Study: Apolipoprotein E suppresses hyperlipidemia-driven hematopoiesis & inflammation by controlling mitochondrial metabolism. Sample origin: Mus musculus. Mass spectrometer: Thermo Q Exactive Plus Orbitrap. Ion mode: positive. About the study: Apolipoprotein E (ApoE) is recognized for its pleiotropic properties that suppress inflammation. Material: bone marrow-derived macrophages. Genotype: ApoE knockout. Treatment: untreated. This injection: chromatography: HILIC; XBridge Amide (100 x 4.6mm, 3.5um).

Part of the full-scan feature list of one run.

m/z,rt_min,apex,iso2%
74.0964,10.06,1.4e5,-
831.4918,10.09,3.5e5,-
104.9536,10.09,3.4e5,-
846.0244,10.09,2.7e5,-
66.4442,10.09,2.1e5,-
130.0864,10.09,1.7e5,-
268.9747,10.11,7.1e5,-
64.0275,10.11,1.6e5,-
749.9882,10.14,2.7e5,-
813.9958,10.14,2.5e5,-
600.0864,10.14,2.5e5,-
764.0908,10.14,2.4e5,-
310.1136,10.14,2.3e5,-
62.4864,10.14,1.5e5,-
72.0808,10.14,1.4e5,-
354.0768,10.17,8.2e5,-
436.0802,10.17,5.6e5,-
332.0954,10.17,5.1e5,-
244.0789,10.17,2.6e5,-
518.0826,10.19,4.2e5,-
682.0866,10.19,2.1e5,-
171.1490,10.19,2.0e5,-
585.9851,10.22,3.1e5,-
210.0170,10.22,2.2e5,-
166.0168,10.22,2.0e5,-
708.0384,10.25,3.4e5,-
244.0522,10.25,1.7e5,-
216.0220,10.28,1.0e6,-
597.0288,10.28,9.6e5,-
380.0278,10.28,8.8e5,-
462.0311,10.28,5.4e5,-
690.9920,10.28,2.9e5,-
656.9658,10.28,2.2e5,-
123.0029,10.28,1.8e5,-
84.6678,10.28,1.4e5,-
530.0180,10.30,1.1e6,-
612.0204,10.30,8.8e5,-
104.1067,10.30,8.2e5,-
694.0230,10.30,7.6e5,-
776.0251,10.30,5.9e5,-
